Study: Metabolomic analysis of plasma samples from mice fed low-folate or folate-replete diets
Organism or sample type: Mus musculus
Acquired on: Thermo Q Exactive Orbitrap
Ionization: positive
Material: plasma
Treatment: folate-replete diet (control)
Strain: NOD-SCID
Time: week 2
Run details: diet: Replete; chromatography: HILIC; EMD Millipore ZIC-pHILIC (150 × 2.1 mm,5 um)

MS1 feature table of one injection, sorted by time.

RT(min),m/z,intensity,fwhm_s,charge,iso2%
9.96,153.064,4.0e5,9,-,-
9.96,853.432,3.3e5,9,-,-
9.96,395.162,3.2e5,7,-,-
9.96,813.681,2.4e5,52,-,-
9.96,868.511,2.1e5,9,-,-
9.98,246.145,5.7e5,13,-,-
9.98,743.741,4.0e5,12,-,-
9.98,873.425,3.4e5,11,-,-
9.98,892.859,3.2e5,13,-,-
9.98,181.058,3.2e5,14,-,-
9.98,793.221,3.0e5,18,-,-
9.98,373.168,2.6e5,8,-,-
9.98,714.187,2.3e5,11,-,-
9.98,244.129,2.3e5,13,-,-
9.98,400.244,1.8e5,43,-,-
10.00,236.041,2.3e5,9,-,-
10.00,159.087,2.2e5,9,-,-
10.00,332.193,1.8e5,6,-,-
10.02,123.040,3.4e5,59,-,-
10.02,357.122,3.0e5,17,-,-
10.02,205.082,1.8e5,7,-,-
10.02,290.269,1.7e5,38,-,-
10.04,285.119,6.9e5,13,-,-
10.06,744.585,3.7e5,18,-,-
10.06,98.060,3.1e5,13,-,-
10.06,714.280,2.0e5,13,-,-
10.06,241.155,1.8e5,32,-,-
10.08,212.087,3.9e5,47,-,-
10.08,710.738,2.4e5,11,-,-
10.08,105.954,1.5e5,33,-,-
10.10,92.046,6.3e5,8,-,-
10.10,183.019,4.8e5,9,-,-
10.10,184.058,3.8e5,8,-,-
10.10,308.091,3.7e5,101,-,-
10.10,121.045,3.2e5,8,-,-
10.10,793.283,2.9e5,12,-,-
10.10,910.261,1.6e5,7,-,-
10.10,129.066,1.2e5,9,-,-
10.12,134.045,1.0e6,11,-,-
10.12,263.160,2.4e5,25,-,-
10.12,178.009,2.1e5,8,-,-
10.12,77.027,1.3e5,7,-,-
10.14,873.278,2.2e5,11,-,-
10.14,272.980,1.7e5,7,-,-
10.16,98.984,4.1e5,10,-,-
10.16,333.140,2.7e5,9,-,-
10.16,758.774,2.0e5,14,-,-
10.16,250.998,1.6e5,6,-,-
10.18,235.913,6.7e5,76,-,-
10.18,195.003,5.7e5,10,-,-
10.18,216.985,2.6e5,10,-,-
10.18,910.395,2.4e5,20,-,-
10.18,758.969,1.9e5,8,-,-
10.18,750.487,1.7e5,12,-,-
10.18,140.118,1.2e5,8,-,-
10.18,271.104,1.1e5,7,-,-
10.20,365.105,9.8e5,15,1,-
10.20,173.021,6.5e5,10,-,-
10.20,744.535,3.7e5,17,-,-
10.20,360.150,2.9e5,18,-,-
10.20,781.552,1.7e5,8,-,-
10.20,743.539,1.5e5,11,-,-
10.20,131.118,1.4e5,6,-,-
10.20,381.079,1.3e5,5,-,-
10.22,744.918,1.6e5,12,-,-
10.22,781.664,1.5e5,13,-,-
10.22,270.100,1.3e5,6,-,-
10.23,239.139,4.9e5,252,-,-
10.23,803.467,4.0e5,28,-,-
10.23,260.070,3.9e5,9,-,-
10.23,205.118,2.5e5,9,-,-
10.23,781.814,2.3e5,13,-,-
10.25,104.111,3.5e5,8,-,-
10.25,423.183,1.4e5,17,-,-
10.25,164.085,1.3e5,27,-,-
10.27,233.915,7.8e5,72,-,-
10.27,803.346,3.5e5,7,-,-
10.27,853.496,2.5e5,6,-,-
10.27,872.991,2.2e5,18,-,-
10.27,715.614,1.5e5,6,-,-
10.27,708.230,1.5e5,8,-,-
10.29,744.585,3.2e5,12,-,-
10.29,277.116,1.6e5,6,-,-
10.29,303.130,1.6e5,12,-,-
10.29,811.669,1.3e5,13,-,-
10.31,90.091,7.6e5,26,-,-
10.31,128.954,3.2e5,29,-,-
10.31,166.071,2.5e5,20,-,-
10.31,175.083,2.3e5,7,-,-
10.31,172.116,1.8e5,41,-,-
10.31,142.050,1.7e5,8,-,-
10.33,314.074,5.1e5,9,-,-
10.33,746.798,3.2e5,13,-,-
10.33,121.966,3.1e5,91,-,-
10.33,146.027,3.0e5,12,-,-
10.33,320.083,2.9e5,9,-,-
10.33,233.149,2.7e5,11,-,-
10.33,182.085,2.6e5,14,-,-
10.33,259.092,1.8e5,7,-,-
10.33,257.149,1.6e5,33,-,-
10.33,123.964,1.6e5,39,-,-
10.35,192.033,5.0e5,13,-,-
10.35,759.192,4.4e5,23,-,-
10.35,188.055,3.7e5,9,-,-
10.35,744.680,3.6e5,8,-,-
10.35,216.014,3.4e5,9,-,-
10.35,227.064,3.0e5,11,-,-
10.35,803.171,2.6e5,12,-,-
10.35,234.025,2.4e5,8,-,-
10.35,237.996,1.8e5,6,-,-
10.35,290.020,1.7e5,7,-,-
10.37,104.110,5.6e5,9,-,-
10.37,104.103,4.4e5,12,-,-
10.37,683.374,3.8e5,11,-,-
10.37,276.196,3.4e5,92,-,-
10.37,803.230,3.3e5,15,-,-
10.37,683.273,2.9e5,32,-,-
10.37,104.079,2.8e5,12,-,-
10.37,683.575,2.7e5,32,-,-
10.37,105.104,2.6e5,13,-,-
10.37,758.718,2.5e5,27,-,-
10.37,288.119,2.2e5,6,-,-
10.37,136.022,1.7e5,32,-,-
10.37,527.158,1.6e5,12,-,-
10.37,136.048,1.5e5,5,-,-
10.39,327.127,4.8e5,11,-,-
10.39,683.175,3.6e5,13,-,-
10.39,157.097,1.3e5,10,-,-
10.41,245.113,7.9e5,14,-,-
10.41,853.841,2.4e5,30,-,-
10.41,313.176,1.8e5,32,-,-
10.41,217.155,1.5e5,10,-,-
10.41,164.067,1.4e5,19,-,-
10.43,332.156,6.5e5,11,-,-
10.43,176.067,5.9e5,10,-,-
10.43,228.196,3.5e5,103,-,-
10.43,759.416,3.2e5,18,-,-
10.43,803.524,2.0e5,12,-,-
10.43,150.027,1.6e5,27,-,-
10.43,837.611,1.6e5,8,-,-
10.45,759.304,4.3e5,33,-,-
10.45,236.073,3.0e5,30,-,-
10.45,396.916,1.6e5,7,-,-
10.45,252.049,1.4e5,8,-,-
10.45,125.090,1.2e5,6,-,-
10.47,854.217,3.3e5,8,-,-
10.47,803.408,2.2e5,17,-,-
10.47,391.960,1.5e5,30,-,-
10.47,904.591,1.4e5,12,-,-
10.47,87.511,1.0e5,8,-,-
10.49,793.346,3.6e5,12,-,-
10.49,262.103,1.3e5,6,-,-
10.51,262.151,5.7e5,11,-,-
10.51,756.551,2.0e5,6,-,-
10.51,759.530,1.9e5,27,-,-
10.53,803.289,3.1e5,14,-,-
10.53,854.343,2.6e5,11,-,-
10.53,758.970,2.0e5,18,-,-
10.53,976.104,1.9e5,10,-,-
10.53,173.154,1.2e5,10,-,-
10.53,123.055,1.1e5,10,-,-
10.55,405.199,2.0e5,31,-,-
10.55,255.064,2.0e5,6,-,-
10.55,248.170,1.7e5,39,-,-
10.55,445.164,1.6e5,29,-,-
10.55,132.102,1.2e5,8,-,-
10.57,759.080,3.5e5,12,-,-
10.57,853.965,3.2e5,17,-,-
10.57,750.346,2.8e5,10,-,-
10.57,314.123,1.5e5,8,-,-
10.59,291.155,2.9e5,11,-,-
10.59,744.730,1.8e5,13,-,-
10.61,232.140,8.9e5,14,-,-
10.61,309.165,8.1e5,13,-,-
10.61,257.074,1.9e5,9,-,-
10.63,231.098,3.6e5,11,-,-
10.63,853.556,2.5e5,14,-,-
10.63,284.995,2.3e5,8,-,-
10.63,247.129,2.2e5,8,-,-
10.63,247.034,1.6e5,8,-,-
10.65,271.027,8.1e5,11,-,-
10.65,267.020,5.9e5,11,-,-
10.65,278.987,3.5e5,8,-,-
10.65,758.471,2.7e5,7,-,-
10.67,190.993,8.0e5,8,-,-
10.67,759.414,3.6e5,9,-,-
10.67,142.026,2.7e5,14,-,-
10.67,251.041,2.4e5,6,-,-
10.69,295.150,6.2e5,8,-,-
10.69,755.634,2.6e5,8,-,-
10.73,219.134,5.3e5,7,-,-
10.73,298.137,3.3e5,6,-,-
10.77,221.077,3.6e5,11,-,-
10.83,176.962,8.2e5,21,-,-
10.83,798.814,3.0e5,9,-,-
10.83,776.821,2.6e5,9,-,-
10.89,416.860,7.4e5,8,-,-
10.89,813.681,3.1e5,9,-,-
10.91,755.524,6.1e5,6,-,-
10.91,798.839,4.5e5,6,-,-
